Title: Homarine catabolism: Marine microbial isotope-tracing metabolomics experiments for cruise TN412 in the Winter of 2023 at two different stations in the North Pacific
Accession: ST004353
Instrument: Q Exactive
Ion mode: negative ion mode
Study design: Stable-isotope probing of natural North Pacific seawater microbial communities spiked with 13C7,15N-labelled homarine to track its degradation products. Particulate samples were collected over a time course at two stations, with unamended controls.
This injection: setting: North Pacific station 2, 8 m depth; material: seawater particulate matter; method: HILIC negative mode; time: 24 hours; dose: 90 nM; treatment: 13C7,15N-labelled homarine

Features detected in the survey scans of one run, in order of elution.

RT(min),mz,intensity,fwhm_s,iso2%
2.51,119.060,1.3e5,7,-
2.51,133.040,9.8e4,14,-
2.51,61.027,7.6e4,18,-
2.51,120.019,7.3e4,7,-
2.51,199.073,5.7e4,27,-
2.53,61.017,2.8e5,13,-
2.53,126.030,5.0e4,9,-
2.53,134.054,4.7e4,6,-
2.53,205.073,4.4e4,7,-
2.54,94.029,1.5e5,16,-
2.56,162.902,6.2e4,9,-
2.56,61.037,4.3e4,7,-
2.56,239.106,4.1e4,26,-
2.56,101.023,4.1e4,8,-
2.59,146.046,4.8e4,6,-
2.59,824.726,4.4e4,22,-
2.59,250.036,4.3e4,14,-
2.60,61.004,5.2e4,6,-
2.60,119.048,4.9e4,38,-
2.60,151.039,4.2e4,14,-
2.62,170.996,6.3e4,55,-
2.62,131.043,4.4e4,13,-
2.62,178.061,4.3e4,18,-
2.64,272.019,4.9e4,32,-
2.64,473.283,4.2e4,21,-
2.65,122.035,2.8e5,14,-
2.65,142.040,9.7e4,6,-
2.65,211.073,5.8e4,14,-
2.65,199.062,5.5e4,23,-
2.65,187.073,4.9e4,20,-
2.65,143.035,4.9e4,12,-
2.65,177.041,4.4e4,6,-
2.65,200.057,4.2e4,6,-
2.68,214.081,1.6e5,11,-
2.68,171.138,4.4e4,16,-
2.70,471.943,8.4e4,15,-
2.71,211.912,5.9e4,4,-
2.73,81.045,4.1e5,5,-
2.77,300.979,1.0e5,15,-
2.82,95.975,4.9e4,44,-
2.84,122.035,2.0e5,3,-
2.87,157.011,4.1e4,9,-
2.88,82.029,4.1e5,8,-
2.88,114.935,1.6e5,9,-
2.88,116.933,8.9e4,28,-
2.90,337.906,1.1e5,12,-
2.90,72.992,4.5e4,8,-
2.90,212.236,4.2e4,13,-
2.91,61.027,7.8e4,42,-
2.93,134.059,8.4e4,9,-
2.93,227.104,6.3e4,12,-
2.93,178.061,5.0e4,13,-
2.94,119.035,5.5e4,16,-
2.94,250.037,4.1e4,22,-
2.96,157.051,3.3e5,30,-
2.96,159.067,3.2e5,53,-
2.96,146.071,2.3e5,18,-
2.96,135.067,2.2e5,12,-
2.96,144.056,2.2e5,13,-
2.96,89.013,1.8e5,29,-
2.96,172.062,1.8e5,41,-
2.96,116.024,1.7e5,38,-
2.96,76.987,1.7e5,14,-
2.96,133.040,1.4e5,10,-
2.96,161.082,1.4e5,34,-
2.96,183.067,1.2e5,17,-
2.96,174.078,1.2e5,10,-
2.96,160.062,1.2e5,10,-
2.96,148.062,1.1e5,22,-
2.96,184.062,1.1e5,9,-
2.96,200.094,1.1e5,19,-
2.96,213.089,1.0e5,29,-
2.96,202.073,1.0e5,18,-
2.96,123.067,9.5e4,12,-
2.96,225.089,9.2e4,14,-
2.96,210.078,9.0e4,8,-
2.96,201.078,8.6e4,18,-
2.96,188.057,8.5e4,17,-
2.96,196.062,7.3e4,18,-
2.96,123.019,7.2e4,6,-
2.96,155.035,6.2e4,29,-
2.96,239.105,6.1e4,52,-
2.96,146.054,6.1e4,42,-
2.96,137.071,5.6e4,9,-
2.96,159.030,5.5e4,13,-
2.96,115.050,5.4e4,40,-
2.96,218.104,4.9e4,15,-
2.96,158.035,4.4e4,8,-
2.96,147.055,4.3e4,9,-
2.96,243.100,4.2e4,11,-
2.97,66.008,4.3e5,11,-
2.97,150.066,3.8e5,39,-
2.97,122.035,3.1e5,13,-
2.97,107.024,3.1e5,38,-
2.97,138.066,2.7e5,13,-
2.97,96.056,2.4e5,33,-
2.97,108.056,2.3e5,19,-
2.97,162.066,2.3e5,41,-
2.97,134.071,2.1e5,11,-
2.97,177.077,2.1e5,60,-
2.97,173.082,1.9e5,18,-
2.97,121.040,1.9e5,18,-
2.97,135.055,1.4e5,15,-
2.97,84.019,1.2e5,10,-
2.97,160.051,1.2e5,22,-
2.97,94.040,1.0e5,11,-
2.97,216.089,1.0e5,18,-
2.97,203.093,7.6e4,10,-
2.97,228.089,7.3e4,29,-
2.97,149.082,6.4e4,43,-
2.97,179.057,5.8e4,30,-
2.97,193.073,5.6e4,18,-
2.97,146.046,5.0e4,18,-
2.97,178.073,4.6e4,29,-
2.97,99.055,4.5e4,18,-
2.97,201.089,4.5e4,31,-
2.97,176.093,4.4e4,35,-
2.97,96.044,4.4e4,33,-
2.97,176.057,4.3e4,20,-
2.97,148.070,4.2e4,8,-
2.97,149.054,4.2e4,27,-
2.99,124.050,3.3e5,32,-
2.99,61.001,3.3e5,11,-
2.99,140.046,8.6e4,10,-
2.99,143.035,6.5e4,31,-
2.99,229.084,4.8e4,35,-
2.99,164.057,4.7e4,16,-
2.99,68.024,4.4e4,6,-
2.99,100.003,4.4e4,27,-
2.99,139.061,4.3e4,6,-
2.99,146.024,4.2e4,18,-
3.00,61.017,2.8e5,7,-
3.00,171.138,5.5e4,18,-
3.00,134.054,4.6e4,18,-
3.02,199.170,4.7e4,71,-
3.02,78.918,4.5e4,34,-
3.03,80.964,4.3e5,24,-
3.03,124.990,6.3e4,7,-
3.03,211.278,4.5e4,9,-
3.03,108.044,4.1e4,26,-
3.05,112.050,5.8e4,22,-
3.05,83.043,4.9e4,14,-
3.05,205.073,4.1e4,16,-
3.10,71.013,5.2e4,18,-
3.11,122.035,2.5e5,5,-
3.13,151.039,5.6e4,40,-
3.14,125.035,2.2e5,33,-
3.14,125.071,4.6e4,37,-
3.16,61.006,5.6e4,4,-
3.17,61.028,6.4e4,8,-
3.19,121.028,3.3e5,53,-
3.19,182.012,5.3e4,37,-
3.19,61.004,5.0e4,14,-
3.19,137.054,4.4e4,18,-
3.20,157.051,3.3e5,6,-
3.20,117.020,7.3e4,66,-
3.20,169.051,6.5e4,17,-
3.20,209.045,6.0e4,22,-
3.20,155.035,5.6e4,9,-
3.20,211.073,5.3e4,10,-
3.20,255.100,4.6e4,15,-
3.20,119.048,4.4e4,20,-
3.23,107.043,4.0e5,4,-
3.25,137.071,5.3e4,18,-
3.25,117.055,4.3e4,7,-
3.30,135.030,9.1e4,17,-
3.30,73.016,6.8e4,69,-
3.30,230.105,6.3e4,19,-
3.30,237.089,5.5e4,14,-
3.30,243.100,5.3e4,19,-
3.30,134.054,5.1e4,7,-
3.31,101.060,1.1e5,9,-
3.31,200.057,4.7e4,48,-
3.33,94.040,8.4e4,7,-
3.33,71.013,5.1e4,6,-
3.33,221.154,4.6e4,13,-
3.34,152.046,1.3e5,8,-
3.34,112.050,9.9e4,6,-
3.34,94.003,7.8e4,9,-
3.34,87.008,6.5e4,10,-
3.34,119.035,6.3e4,11,-
3.34,72.992,6.1e4,14,-
3.34,97.003,5.4e4,10,-
3.34,110.071,5.2e4,34,-
3.34,151.050,5.2e4,41,-
3.34,178.061,5.1e4,32,-
3.34,164.057,4.7e4,7,-
3.34,128.034,4.5e4,18,-
3.34,107.060,4.4e4,14,-
3.34,205.073,4.1e4,12,-
3.36,311.169,4.1e4,12,-
3.37,162.030,4.4e4,10,-
3.39,283.630,4.0e4,57,-
3.40,74.993,6.8e4,19,-
3.42,293.176,5.6e4,46,-
3.42,265.129,4.8e4,13,-
3.42,121.059,4.4e4,7,-
3.42,61.043,4.2e4,6,-
3.43,61.001,1.8e5,11,-
3.43,115.039,4.4e4,11,-
3.46,471.943,6.2e4,8,-
3.46,171.138,4.4e4,54,-
3.46,250.036,4.3e4,13,-
3.50,61.005,4.7e4,15,-
3.53,61.027,8.1e4,22,-
3.53,473.283,5.1e4,53,-
3.54,196.910,2.2e5,12,-
3.54,199.073,6.6e4,121,-
3.56,126.904,8.1e4,12,-
3.56,125.071,6.3e4,23,-
3.57,134.059,5.2e4,14,-
3.59,61.017,3.1e5,8,-
3.59,211.912,5.5e4,31,-
3.59,238.127,4.6e4,40,-
3.59,78.918,4.1e4,10,-
3.62,152.001,1.5e5,16,-
3.62,61.027,7.7e4,24,-
3.63,196.062,5.6e4,30,-
3.65,133.991,5.7e4,16,-
3.65,199.170,4.8e4,16,-
3.65,212.236,4.4e4,21,-
3.66,61.115,1.1e5,6,-
3.68,122.035,3.8e5,29,-
3.68,119.024,1.1e5,18,-
3.68,135.970,7.3e4,67,-
3.68,201.089,6.2e4,3,-
3.68,110.071,4.5e4,26,-
3.68,228.089,4.5e4,24,-
3.68,180.077,4.4e4,14,-
3.69,151.062,8.1e4,13,-
3.69,205.073,5.3e4,11,-
3.71,61.115,1.5e5,21,-
3.72,115.050,7.9e4,12,-
3.72,85.039,6.8e4,19,-
3.72,139.061,6.6e4,16,-
3.72,119.035,6.5e4,16,-
3.72,112.039,6.2e4,12,-
3.72,71.013,5.3e4,24,-
3.72,191.057,5.2e4,34,-
3.72,212.017,4.1e4,50,-
3.76,61.036,7.4e4,45,-
3.76,122.054,4.1e4,12,-
3.77,193.073,4.5e4,11,-
3.79,61.017,3.9e5,4,-
3.79,117.020,6.0e4,28,-
3.79,129.055,5.8e4,77,-
3.79,211.073,4.5e4,10,-
3.82,96.959,1.2e5,6,-
3.82,97.003,5.0e4,18,-
3.82,61.005,4.4e4,16,-
3.83,134.046,7.3e4,14,-
3.83,72.992,5.0e4,6,-
3.86,76.969,3.0e5,59,-
3.88,87.044,3.8e5,213,-
3.88,95.979,1.3e5,40,-
3.88,149.082,4.5e4,16,-
3.89,213.089,8.6e4,8,-
3.91,136.990,7.6e4,15,-
3.92,119.035,5.1e4,16,-
3.92,178.061,4.4e4,35,-
3.94,137.035,1.8e5,45,-
3.96,612.797,4.8e4,9,-
4.00,146.046,4.5e4,5,-
4.02,93.045,1.0e5,26,-
4.02,199.170,4.9e4,43,-
4.02,268.924,4.8e4,28,-
4.03,211.912,5.0e4,12,-
4.05,140.977,4.9e4,9,-
4.05,148.112,4.2e4,25,-
4.06,293.176,6.3e4,11,-
4.08,134.046,6.5e4,17,-
4.09,61.003,7.0e4,21,-
4.12,103.029,4.6e4,6,-
4.12,227.105,4.1e4,12,-
4.16,205.159,1.4e5,246,-
4.16,116.034,4.4e4,12,-
4.19,61.017,2.6e5,6,-
4.19,214.081,1.6e5,98,-
4.19,112.998,4.6e4,20,-
4.20,115.075,2.1e5,223,-
4.20,256.236,1.1e5,22,-
4.22,76.003,1.1e5,21,-
4.22,117.020,7.6e4,10,-
4.22,97.003,4.6e4,20,-
4.23,61.027,5.9e4,21,-
4.23,61.037,5.0e4,7,-
4.26,203.093,5.4e4,39,-
4.28,612.797,5.5e4,24,-
4.29,61.017,4.2e5,6,-
4.29,213.089,1.0e5,5,-
4.29,156.056,1.0e5,14,-
4.29,228.089,6.1e4,14,-
4.29,191.057,5.5e4,26,-
4.29,71.013,4.6e4,9,-
4.29,72.992,4.5e4,18,-
4.29,212.235,4.2e4,10,-
4.31,110.975,1.6e5,13,-
4.31,125.071,5.1e4,25,-
4.31,160.972,4.7e4,11,-
4.32,61.001,3.1e5,8,-
4.32,169.051,5.6e4,27,-
4.32,146.054,4.4e4,34,-
4.32,134.054,4.3e4,9,-
4.32,132.019,4.3e4,5,-
4.34,89.013,1.6e5,17,-
4.34,133.040,9.5e4,17,-
4.34,107.037,9.0e4,29,-
4.34,121.059,6.8e4,23,-
4.34,134.059,6.1e4,18,-
4.34,96.044,5.1e4,19,-
4.34,211.073,4.4e4,7,-
4.34,116.034,4.2e4,11,-
4.35,249.098,5.2e4,35,-
4.37,61.027,9.1e4,11,-
4.37,473.283,4.9e4,35,-
4.37,243.100,4.9e4,13,-
4.37,179.057,4.4e4,28,-
4.37,239.106,4.4e4,21,-
4.42,147.030,5.5e4,41,-
4.43,119.035,5.4e4,23,-
4.43,159.030,4.3e4,14,-
4.45,82.953,3.1e5,10,-
4.45,94.003,5.6e4,26,-
4.45,176.057,5.4e4,27,-
4.46,112.050,8.4e4,21,-
4.46,101.034,4.6e4,17,-
4.48,84.950,1.2e5,12,-
4.48,61.036,7.7e4,31,-
4.49,61.001,4.1e5,97,-
4.49,80.964,4.1e5,20,-
4.51,122.024,9.3e4,42,-
4.51,109.051,6.1e4,24,-
4.52,201.089,4.5e4,29,-
4.52,268.925,4.4e4,25,-
4.54,76.969,3.7e5,35,-
4.57,61.027,4.9e4,11,-
4.58,214.080,1.6e5,143,-
4.58,312.011,4.2e4,9,-
4.60,148.112,4.5e4,46,-
4.60,212.132,4.3e4,109,-
4.63,80.964,4.1e5,6,-
4.63,211.912,7.0e4,18,-
4.63,61.027,6.9e4,13,-
4.66,76.969,3.7e5,13,-
4.66,87.044,3.5e5,14,-
4.68,155.001,1.1e5,18,-
4.68,72.992,5.7e4,19,-
4.68,176.082,5.3e4,6,-
4.68,212.017,5.0e4,63,-
4.69,103.039,1.4e5,35,-
4.69,160.051,8.6e4,7,-
4.69,74.993,6.2e4,45,-
4.69,201.078,4.9e4,11,-
4.71,87.008,1.2e5,33,-
4.71,138.030,5.3e4,11,-
4.71,116.034,4.1e4,9,-
4.74,100.003,4.8e4,46,-
4.74,129.055,4.6e4,20,-
4.75,61.002,1.5e5,12,-
4.75,188.057,5.4e4,11,-
4.75,228.089,4.1e4,9,-
4.77,61.017,3.1e5,6,-
4.78,214.082,1.4e5,16,-
4.78,235.121,1.2e5,75,-
4.78,141.000,1.0e5,52,-
4.78,114.935,9.4e4,21,-
4.78,199.170,4.9e4,13,-
4.80,90.970,5.0e4,45,-
4.82,171.138,5.1e4,44,-
4.82,184.967,5.0e4,63,-
4.83,312.011,4.1e4,18,-
4.86,61.027,6.3e4,11,-
4.88,104.024,1.1e5,8,-
4.88,174.078,9.7e4,7,-
4.88,212.235,6.0e4,21,-
4.88,146.054,4.9e4,10,-
4.89,82.029,4.3e5,30,-
4.89,202.073,1.4e5,4,-
4.89,160.062,1.3e5,6,-
4.89,84.019,1.3e5,11,-
4.89,94.029,1.3e5,12,-
4.89,138.030,1.2e5,3,-
4.89,98.035,1.2e5,13,-
4.89,127.050,1.0e5,8,-
4.89,216.089,1.0e5,6,-
4.89,139.050,1.0e5,13,-
4.89,112.050,9.5e4,5,-
4.89,137.046,8.5e4,6,-
4.89,147.030,8.4e4,8,-
4.89,94.004,8.2e4,11,-
4.89,179.057,7.0e4,11,-
4.89,150.030,6.8e4,13,-
4.89,85.039,6.5e4,12,-
4.89,146.046,6.3e4,4,-
4.89,158.046,6.3e4,6,-
4.89,110.024,6.1e4,21,-
4.89,204.088,5.6e4,8,-
4.89,149.082,5.5e4,14,-
4.89,193.073,5.4e4,25,-
4.89,143.035,5.4e4,6,-
